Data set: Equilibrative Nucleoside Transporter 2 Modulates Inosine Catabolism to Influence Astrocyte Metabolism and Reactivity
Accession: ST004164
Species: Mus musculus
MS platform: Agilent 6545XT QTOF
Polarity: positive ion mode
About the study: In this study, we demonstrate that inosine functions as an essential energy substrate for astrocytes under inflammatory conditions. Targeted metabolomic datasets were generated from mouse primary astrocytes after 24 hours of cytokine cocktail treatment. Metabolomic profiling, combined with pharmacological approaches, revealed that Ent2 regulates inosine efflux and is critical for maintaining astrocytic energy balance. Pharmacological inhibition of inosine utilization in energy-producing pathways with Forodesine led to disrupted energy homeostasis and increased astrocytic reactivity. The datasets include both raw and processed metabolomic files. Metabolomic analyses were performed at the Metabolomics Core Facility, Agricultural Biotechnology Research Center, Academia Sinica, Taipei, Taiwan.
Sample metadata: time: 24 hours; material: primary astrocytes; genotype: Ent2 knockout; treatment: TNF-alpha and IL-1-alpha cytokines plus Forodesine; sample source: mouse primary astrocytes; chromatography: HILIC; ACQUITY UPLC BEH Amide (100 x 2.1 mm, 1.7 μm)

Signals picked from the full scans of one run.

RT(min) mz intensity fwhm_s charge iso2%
4.10 444.086 4.0e2 7 - -
4.10 198.974 3.5e2 2 - -
4.12 399.043 1.5e3 7 - -
4.12 258.974 3.6e2 5 - -
4.12 385.067 3.1e2 5 - -
4.12 522.201 7.7e2 5 - -
4.12 306.088 7.3e2 7 - -
4.12 657.142 6.7e2 4 - -
4.12 268.878 4.9e2 5 - -
4.12 352.859 3.8e2 4 - -
4.12 1067.372 3.8e2 2 - -
4.12 232.919 3.3e2 3 - -
4.12 62.964 3.0e2 5 - -
4.13 240.100 1.2e3 6 - -
4.13 561.153 1.0e3 5 - -
4.13 252.904 8.8e2 5 - -
4.13 80.974 8.4e2 6 - -
4.13 71.073 7.1e2 7 - -
4.13 545.180 6.3e2 5 - -
4.13 207.207 6.2e2 4 - -
4.13 340.966 4.2e2 6 - -
4.13 575.149 3.9e2 3 - -
4.13 627.172 3.4e2 4 - -
4.14 262.104 6.7e2 4 - -
4.14 321.066 5.1e2 6 - -
4.14 383.069 4.9e2 7 - -
4.15 336.087 1.1e3 5 - -
4.15 403.134 1.1e3 7 - -
4.15 441.090 7.6e2 7 - -
4.15 344.073 3.9e2 4 - -
4.16 426.112 1.1e3 9 - -
4.16 322.831 3.2e2 2 - -
4.17 314.786 3.8e2 3 - -
4.17 169.134 2.3e2 3 - -
4.19 102.091 6.9e2 5 - -
4.19 448.074 6.7e2 3 - -
4.20 276.191 1.4e3 4 - -
4.20 56.050 4.2e2 4 - -
4.20 184.938 3.3e2 2 - -
4.21 244.901 7.1e2 4 - -
4.21 55.054 5.8e2 6 - -
4.21 200.912 5.0e2 2 - -
4.22 101.060 9.8e2 4 - -
4.22 228.927 9.2e2 4 - -
4.22 100.076 6.0e2 5 - -
4.22 429.240 3.8e2 7 - -
4.22 269.234 3.8e2 14 - -
4.22 111.079 3.8e2 6 - -
4.22 162.113 3.7e2 4 - -
4.23 95.086 2.9e2 4 - -
4.24 113.071 4.4e2 5 - -
4.25 276.000 6.3e2 6 - -
4.25 216.063 2.6e2 3 - -
4.26 291.974 9.0e2 6 - -
4.26 620.161 4.2e2 3 - -
4.26 252.904 3.1e2 4 - -
4.26 204.226 3.1e2 8 - -
4.27 198.197 1.5e3 61 - -
4.27 560.090 1.2e3 4 - -
4.27 195.003 8.4e2 5 - -
4.27 238.044 5.3e2 4 - -
4.27 116.106 4.1e2 7 - -
4.27 254.017 3.5e2 4 - -
4.27 461.055 3.3e2 5 - -
4.27 82.052 2.7e2 4 - -
4.27 358.216 1.0e3 10 - -
4.27 124.087 7.0e2 29 - -
4.27 423.099 3.8e2 4 - -
4.27 437.302 3.5e2 9 - -
4.27 121.064 3.1e2 3 - -
4.27 109.076 3.0e2 9 - -
4.28 556.218 5.1e2 5 - -
4.28 332.146 4.3e2 4 - -
4.28 77.038 4.0e2 5 - -
4.29 213.207 3.0e2 7 - -
4.29 79.054 2.9e2 7 - -
4.30 130.159 2.8e2 4 - -
4.31 73.085 9.9e2 20 - -
4.31 202.180 4.4e2 19 - -
4.31 322.832 3.8e2 12 - -
4.31 438.722 3.2e2 5 - -
4.32 322.107 8.4e2 4 - -
4.32 176.037 4.4e2 4 - -
4.32 370.753 3.5e2 12 - -
4.32 405.208 1.3e3 5 - -
4.32 314.786 5.4e2 13 - -
4.32 138.066 3.0e2 6 - -
4.32 140.126 2.5e2 5 - -
4.33 186.197 3.6e2 17 - -
4.33 422.749 3.1e2 7 - -
4.33 157.169 2.7e2 3 - -
4.35 588.189 8.1e2 5 - -
4.35 91.054 3.0e2 6 - -
4.36 354.779 7.7e2 14 - -
4.36 300.812 4.2e2 9 - -
4.37 288.118 3.6e2 2 - -
4.39 298.813 9.6e2 15 - -
4.39 436.725 6.9e2 13 - -
4.40 172.181 8.9e2 61 - -
4.40 460.743 3.1e2 8 - -
